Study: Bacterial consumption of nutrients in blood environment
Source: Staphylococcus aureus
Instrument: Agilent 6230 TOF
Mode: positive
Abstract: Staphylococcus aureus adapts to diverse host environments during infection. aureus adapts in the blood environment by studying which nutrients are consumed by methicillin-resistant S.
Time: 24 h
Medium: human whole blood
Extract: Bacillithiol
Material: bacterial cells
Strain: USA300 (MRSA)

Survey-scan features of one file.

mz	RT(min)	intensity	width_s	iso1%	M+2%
546.357	5.74	1.3e5	8	30	-
204.126	5.75	1.1e6	12	11	1
128.108	5.75	6.6e4	11	-	-
226.109	5.75	6.6e4	15	-	-
544.341	5.79	5.8e4	13	31	-
146.070	5.82	1.6e5	85	-	-
180.102	5.89	1.2e5	110	-	-
163.086	5.92	2.5e5	95	-	-
104.107	6.00	4.8e6	38	-	-
518.326	6.00	4.2e5	14	27	-
105.107	6.00	4.0e5	43	6	-
226.955	6.00	2.4e5	73	-	-
294.943	6.00	1.1e5	72	-	-
362.931	6.00	1.0e5	73	-	-
199.993	6.00	7.5e4	74	-	-
498.905	6.00	6.7e4	71	-	-
566.892	6.00	5.5e4	71	10	-
546.357	6.07	1.2e5	13	31	-
430.918	6.07	8.0e4	72	8	-
544.341	6.15	6.7e4	13	28	-
173.032	6.19	1.8e5	92	-	-
173.074	6.19	5.9e4	15	-	-
158.966	6.27	1.4e5	76	-	-
542.326	6.30	6.2e4	13	30	-
518.326	6.35	6.7e5	12	27	6
586.313	6.35	2.0e5	13	29	6
496.344	6.35	6.9e4	12	29	6
654.300	6.35	6.6e4	13	29	7
116.071	6.37	6.4e4	17	-	-
154.060	6.49	2.6e5	22	9	-
132.077	6.50	4.8e5	23	-	-
132.004	6.59	3.0e5	97	-	-
149.020	6.62	1.3e5	96	-	-
173.075	6.64	6.3e4	40	-	-
190.048	6.65	1.7e5	100	9	-
105.043	6.69	2.8e6	160	-	-
65.019	6.69	6.0e4	162	-	-
122.059	6.72	2.7e6	162	6	-
139.075	6.72	6.3e5	162	-	-
90.977	6.72	4.2e5	96	-	-
701.497	6.77	6.6e5	16	41	9
769.482	6.79	5.7e4	17	44	14
64.017	6.80	2.2e6	161	-	-
81.032	6.80	1.2e6	163	-	-
106.046	6.82	1.6e5	160	-	-
116.072	7.12	1.2e5	13	-	-
717.470	7.14	3.8e5	13	42	18
242.930	7.17	9.1e4	68	-	-
60.076	7.30	6.9e4	26	-	-
174.942	7.37	7.0e4	93	-	-
163.114	7.44	8.5e4	18	-	-
188.133	7.52	8.2e4	27	13	-
164.996	7.64	6.6e4	108	-	-
160.140	7.67	7.1e5	19	10	-
147.983	7.67	1.4e5	19	-	-
132.008	7.67	1.0e5	19	-	-
173.037	7.67	6.0e4	19	-	-
106.952	7.69	2.2e5	108	-	-
258.905	7.69	6.3e4	93	-	-
123.067	7.70	1.0e5	19	-	-
258.908	7.70	6.7e4	19	-	-
80.996	7.70	6.3e4	19	-	-
147.126	7.70	5.8e4	30	-	-
98.012	7.70	5.5e4	19	-	-
121.054	7.75	4.1e5	19	-	-
76.080	7.75	3.4e5	19	-	-
138.038	7.75	3.0e5	19	-	-
106.955	7.75	2.2e5	19	-	-
146.123	7.80	6.7e5	19	-	-
81.992	7.80	1.8e5	19	-	-
81.035	7.84	7.4e5	19	-	-
205.134	7.84	8.1e4	16	-	-
131.167	7.84	7.9e4	19	-	-
146.075	7.84	6.3e4	19	-	-
204.131	7.89	7.5e5	16	-	-
122.929	7.89	2.3e5	19	-	-
164.999	7.89	6.4e4	35	-	-
204.128	7.90	7.6e5	29	11	-
200.073	7.90	4.1e5	45	9	8
147.980	7.90	1.3e5	107	-	-
163.104	7.95	1.1e5	19	-	-
162.116	7.97	1.0e6	52	-	-
163.088	8.15	1.1e5	7	-	-
180.106	8.20	6.0e4	13	-	-
140.072	8.22	4.3e5	18	6	-
156.046	8.24	3.1e6	23	6	8
118.089	8.24	7.3e5	18	-	-
273.128	8.24	5.9e5	13	12	9
257.154	8.24	2.6e5	13	-	-
181.100	8.24	6.7e4	14	-	-
181.103	8.25	6.5e4	18	-	-
177.139	8.27	1.2e5	22	11	-
163.095	8.29	1.1e5	10	-	-
176.135	8.39	7.2e4	17	-	-
190.918	8.49	7.8e4	165	-	-
141.118	8.49	6.6e4	105	10	-
274.881	8.49	5.7e4	144	-	-
200.075	8.57	2.9e5	19	9	8
122.929	8.60	5.0e5	86	-	-
399.129	8.60	1.5e5	223	-	-
182.065	8.62	1.1e5	14	9	-
206.893	8.70	1.0e5	73	-	-
188.135	8.77	8.3e4	30	-	-
177.141	8.80	6.9e4	22	-	-
156.048	8.85	3.9e6	19	6	8
273.129	8.85	1.3e6	12	13	9
118.090	8.85	1.1e6	16	-	-
140.073	8.85	1.6e5	16	6	-
191.182	8.89	1.6e5	15	11	-
257.155	8.89	1.2e5	12	-	-
247.245	8.89	8.9e4	16	16	-
119.100	8.89	6.7e4	10	13	-
371.241	8.92	3.3e5	14	21	-
371.249	8.94	3.3e5	22	21	-
290.856	8.97	6.0e4	70	-	-
146.114	9.00	6.3e5	22	8	-
160.130	9.00	6.3e5	22	10	-
229.153	9.00	5.7e5	22	13	2
206.884	9.00	1.0e5	22	-	-
124.918	9.00	7.8e4	22	-	-
229.162	9.04	5.7e5	39	14	2
190.910	9.05	5.7e4	22	-	-
267.110	9.05	5.5e4	22	14	-
124.927	9.07	8.0e4	82	-	-
122.920	9.10	5.0e5	22	-	-
121.045	9.10	4.6e5	22	-	-
491.802	9.10	1.2e5	17	23	-
367.238	9.10	9.2e4	22	-	-
533.284	9.10	6.1e4	17	41	-
141.110	9.10	5.7e4	22	10	-
101.067	9.14	1.9e5	22	-	-
254.160	9.14	1.2e5	17	18	-
279.120	9.17	9.3e4	35	-	-
97.001	9.19	2.4e6	22	-	-
241.154	9.19	1.1e6	19	14	-
106.946	9.19	1.1e5	22	-	-
279.110	9.19	9.7e4	17	-	-
241.164	9.22	1.1e6	35	-	-
162.119	9.27	1.8e6	24	9	1
200.076	9.27	8.4e5	24	8	8
415.282	9.27	9.5e4	30	25	8
242.166	9.28	1.6e5	35	-	-
182.065	9.30	1.8e5	14	9	-
144.108	9.30	8.2e4	16	9	-
491.309	9.40	3.0e5	15	55	-
943.635	9.40	1.0e5	14	58	24
533.292	9.40	7.6e4	16	58	-
483.322	9.42	5.4e4	14	53	-
131.158	9.50	1.4e5	27	-	-
190.909	9.50	5.4e4	27	-	-
160.131	9.53	1.3e6	19	11	-
80.988	9.53	1.1e5	27	-	-
367.238	9.53	9.3e4	27	-	-
79.993	9.55	3.8e6	187	-	-
160.141	9.55	1.3e6	21	10	-
254.170	9.55	1.7e5	71	16	-
81.991	9.57	3.0e5	190	-	-
273.085	9.57	1.5e5	30	15	10
130.155	9.58	1.4e6	27	-	-
254.160	9.58	1.8e5	27	16	-
273.074	9.58	1.5e5	27	-	-
80.996	9.60	1.0e5	189	-	-
98.012	9.62	9.4e4	177	-	-
79.986	9.63	3.9e6	27	-	-
97.001	9.63	2.6e6	27	4	8
81.984	9.63	3.0e5	27	-	-
399.121	9.63	1.5e5	27	-	-
106.946	9.63	1.3e5	27	-	-
146.114	9.67	2.2e6	24	9	1
138.028	9.67	5.4e5	27	-	-
184.072	9.67	9.6e4	21	12	10
97.009	9.68	2.5e6	183	-	-
146.124	9.68	2.2e6	21	8	1
121.020	9.68	3.5e5	144	-	-
184.082	9.68	9.9e4	16	11	10
138.036	9.70	5.2e5	191	7	-
155.044	9.72	1.7e5	27	-	-
101.067	9.77	2.4e5	27	-	-
147.974	9.77	7.7e4	27	-	-
267.120	9.80	8.0e4	19	15	-
229.153	9.85	8.2e5	14	13	-
121.044	9.85	4.6e5	27	-	-
121.011	9.85	3.6e5	27	-	-
267.110	9.85	8.5e4	14	-	-
229.164	9.87	7.9e5	19	13	2
241.162	10.25	5.1e5	23	15	-
106.051	10.30	1.3e5	14	-	-
60.084	10.35	2.1e5	11	-	-
207.213	10.35	7.4e4	16	13	-
273.081	10.58	9.9e4	10	15	9
613.165	10.67	1.3e6	21	28	15
235.125	10.67	1.0e6	7	13	1
307.091	10.68	1.9e6	19	28	-
162.115	10.68	5.5e4	13	-	-
651.119	10.70	1.6e5	27	27	22
635.145	10.72	1.7e5	27	-	-
226.160	10.77	1.3e5	10	14	-
149.132	10.83	1.0e5	16	-	-
122.927	10.98	5.5e4	46	-	-
104.109	11.10	2.4e7	23	8	1
207.212	11.10	5.3e5	8	12	1
243.189	11.10	2.4e5	8	13	31
58.067	11.10	7.4e4	23	-	-
321.206	11.10	6.0e4	11	20	-
60.080	11.13	2.6e5	41	-	-
115.125	11.27	1.4e5	84	-	-
155.055	11.28	1.3e5	24	-	-
141.116	11.30	1.7e5	41	-	-
74.098	11.32	6.2e6	87	5	-
106.952	11.32	9.0e4	66	-	-
147.980	11.32	6.2e4	67	-	-
60.053	11.33	3.4e5	43	-	-
132.141	11.33	7.6e4	86	-	-
230.193	11.37	1.1e6	8	-	-
296.074	11.38	3.6e5	5	-	-
280.100	11.38	1.3e5	6	-	-
258.117	11.38	7.3e4	6	-	-
94.067	11.42	1.5e5	18	-	-
131.119	11.47	1.1e5	41	-	-
131.164	11.50	1.9e5	93	-	-
82.038	11.50	9.8e4	24	-	-
190.053	11.50	6.2e4	11	-	-
188.122	11.52	1.1e5	13	21	-
230.192	11.57	1.5e6	7	14	1
130.163	11.58	1.6e6	252	-	-
190.050	11.58	6.3e4	77	-	-
132.005	11.65	9.8e4	78	4	-
90.978	11.67	1.3e5	78	-	-
173.034	11.67	5.6e4	76	8	-
101.074	11.68	3.4e5	60	-	-
156.080	11.72	1.1e6	11	9	1
178.063	11.72	8.6e4	12	-	-
229.159	11.82	1.7e5	25	-	-
194.122	11.82	5.7e4	56	-	-
133.100	11.85	1.7e6	7	-	-
94.066	11.85	2.4e5	11	8	-
116.073	11.85	2.2e5	8	-	-
70.066	11.87	1.0e5	11	-	-
175.123	11.90	2.7e5	8	9	-
149.131	11.92	2.5e5	59	13	-
129.104	11.97	6.6e4	52	-	-
147.115	11.98	7.7e6	9	8	-
84.082	11.98	4.9e5	16	7	-
130.088	11.98	4.3e5	11	-	-
185.072	11.98	1.2e5	8	-	-
527.257	11.98	9.6e4	9	20	-
191.081	11.98	7.9e4	12	-	-
359.171	11.98	7.7e4	10	19	-
169.096	11.98	7.6e4	11	-	-
131.113	11.98	6.7e4	4	-	-
207.058	11.98	5.7e4	11	-	-
189.139	12.02	4.1e5	11	9	-
170.096	12.03	1.5e5	11	12	-
174.127	12.03	1.5e5	10	-	-
197.119	12.03	6.4e4	42	-	-
200.180	12.07	2.1e5	9	13	-
188.142	12.07	1.1e5	6	-	-
121.119	12.07	6.9e4	59	-	-
161.132	12.07	6.6e4	10	-	-
188.176	12.08	8.5e4	8	-	-
383.154	12.08	6.1e4	77	25	-
203.155	12.10	3.7e5	8	12	2
203.154	12.12	3.8e5	8	12	2
102.127	12.12	2.0e5	93	10	-
160.086	12.12	5.6e4	8	-	-
131.116	12.13	8.1e4	7	-	-
173.080	12.13	6.5e4	59	-	-
102.555	12.17	7.8e5	26	-	-
90.549	12.17	5.8e5	28	-	-
94.047	12.17	2.7e5	25	-	-
103.056	12.17	2.0e5	26	-	-
91.049	12.17	1.7e5	27	-	-
75.531	12.17	1.6e5	26	-	-
110.021	12.17	1.5e5	8	-	-
84.038	12.17	1.4e5	28	-	-
82.542	12.17	1.2e5	27	-	-
99.555	12.17	1.1e5	34	-	-
120.569	12.17	1.1e5	27	-	-
91.547	12.17	1.1e5	28	-	-
83.044	12.17	1.0e5	17	-	-
89.509	12.17	8.3e4	8	-	-
67.023	12.17	7.3e4	26	-	-
111.062	12.18	1.0e6	29	-	-
185.069	12.18	4.5e5	31	-	-
111.563	12.18	2.7e5	25	-	-
226.095	12.18	2.0e5	32	-	-
112.062	12.18	1.8e5	26	-	-
168.054	12.18	1.7e5	30	-	-
127.029	12.18	1.7e5	31	-	-
73.534	12.18	1.5e5	24	-	-
103.554	12.18	1.4e5	18	-	-
131.573	12.18	1.3e5	5	-	-
186.070	12.18	1.2e5	9	-	-
231.112	12.18	1.1e5	11	-	-
245.123	12.18	1.1e5	6	-	-
187.075	12.18	9.2e4	30	-	-
214.096	12.18	8.5e4	31	-	-
83.523	12.18	7.9e4	35	-	-
94.548	12.18	6.4e4	25	-	-
243.110	12.20	2.3e5	10	-	-
61.009	12.25	6.3e4	10	-	-
315.030	12.30	9.0e4	30	-	-
245.119	12.30	8.7e4	8	-	-
231.108	12.30	8.4e4	30	-	-
176.043	12.30	6.0e4	30	-	-
227.092	12.30	5.9e4	10	-	-
243.106	12.32	2.1e5	7	-	-
184.551	12.32	7.6e4	30	22	-
135.016	12.32	5.6e4	30	-	-
201.048	12.38	1.1e6	36	10	-
230.075	12.38	1.4e5	36	-	-
213.057	12.38	9.4e4	33	-	-
125.988	12.38	9.2e4	35	-	-
313.992	12.38	6.9e4	33	-	-
242.075	12.40	1.0e6	36	-	-
143.004	12.40	8.1e5	35	5	-
225.059	12.40	4.6e5	36	-	-
184.032	12.40	4.4e5	35	-	-
261.105	12.40	1.5e5	37	15	-
244.096	12.40	1.4e5	34	-	-
331.008	12.40	1.3e5	32	-	-
122.549	12.40	9.5e4	37	-	-
61.013	12.40	7.5e4	15	-	-
272.966	12.40	6.2e4	30	-	-
275.086	12.40	6.2e4	37	-	-
172.029	12.40	6.2e4	30	-	-
84.961	12.42	2.2e5	36	-	-
247.091	12.42	1.2e5	35	-	-
208.045	12.42	1.0e5	33	-	-
192.541	12.42	9.8e4	29	-	-
167.016	12.42	8.4e4	36	-	-
259.091	12.43	1.1e6	38	14	-
243.105	12.47	1.9e5	6	-	-
245.115	12.48	7.5e4	17	-	-
243.104	12.58	1.5e5	30	-	-
112.085	12.73	3.2e5	7	-	-
123.595	12.85	1.2e5	8	-	-
246.185	12.85	7.9e4	8	-	-
188.179	12.87	7.6e5	12	-	-
103.123	12.87	1.9e5	10	-	-
311.025	12.87	1.0e5	30	11	-
252.983	12.88	6.6e4	29	-	-
149.021	12.90	1.7e5	109	-	-
309.029	12.90	9.1e4	29	-	-
208.059	12.90	6.8e4	12	-	-
250.987	12.90	6.3e4	30	-	-
294.010	12.90	6.2e4	30	-	-
227.100	12.90	5.8e4	128	-	-
292.013	12.92	6.3e4	31	-	-
189.163	13.00	4.7e5	6	11	-
167.069	13.00	5.7e4	67	-	-
117.134	13.02	1.2e6	5	8	-
72.081	13.02	1.8e5	13	-	-
195.066	13.02	1.6e5	67	-	-
179.070	13.03	4.1e5	76	-	-
199.031	13.03	7.9e4	51	-	-
207.067	13.05	5.1e5	73	-	-
141.109	13.07	5.6e4	10	-	-
298.193	13.08	6.1e4	7	20	-
484.276	13.10	9.2e4	11	29	8
242.646	13.10	8.6e4	10	-	-
146.166	13.15	2.0e5	8	-	-
160.182	13.20	1.7e5	9	11	-
438.592	13.20	7.0e4	10	69	-
414.914	13.20	5.9e4	9	62	-
357.255	13.22	2.2e6	12	20	3
179.131	13.22	8.3e5	12	21	-
287.249	13.22	5.5e5	10	17	2
133.133	13.33	4.6e5	18	-	-
185.131	13.36	1.6e5	13	20	-
369.254	13.38	4.5e5	13	21	4
574.317	13.51	1.1e5	11	-	-
574.066	13.51	9.3e4	11	81	-
122.548	15.80	7.7e4	15	-	-
146.112	15.98	1.1e5	5	-	-
106.087	15.98	8.7e4	6	-	-
122.548	16.08	6.3e4	8	-	-
106.088	16.36	9.1e4	43	-	-
197.079	16.36	7.9e4	8	-	-
197.112	16.40	9.7e4	202	-	-
213.059	16.81	6.1e4	315	-	-
122.548	16.83	6.9e4	8	-	-
195.063	17.08	5.7e4	342	-	-
122.548	17.58	7.6e4	10	-	-
106.087	17.69	9.0e4	37	-	-
122.548	18.21	7.3e4	46	-	-
269.116	18.21	5.6e4	58	-	-
122.548	18.81	6.5e4	10	-	-
106.087	18.96	9.1e4	29	-	-
106.088	19.39	8.9e4	14	-	-
106.086	19.81	9.1e4	6	-	-
122.548	20.14	7.6e4	86	-	-
269.118	20.63	5.7e4	16	-	-
106.087	20.86	9.3e4	82	-	-
106.088	21.77	9.1e4	15	-	-
106.087	22.21	9.3e4	45	-	-
106.087	22.86	9.0e4	13	-	-
269.119	23.09	5.8e4	27	-	-
106.086	23.14	9.5e4	14	-	-
106.089	23.44	9.3e4	15	-	-
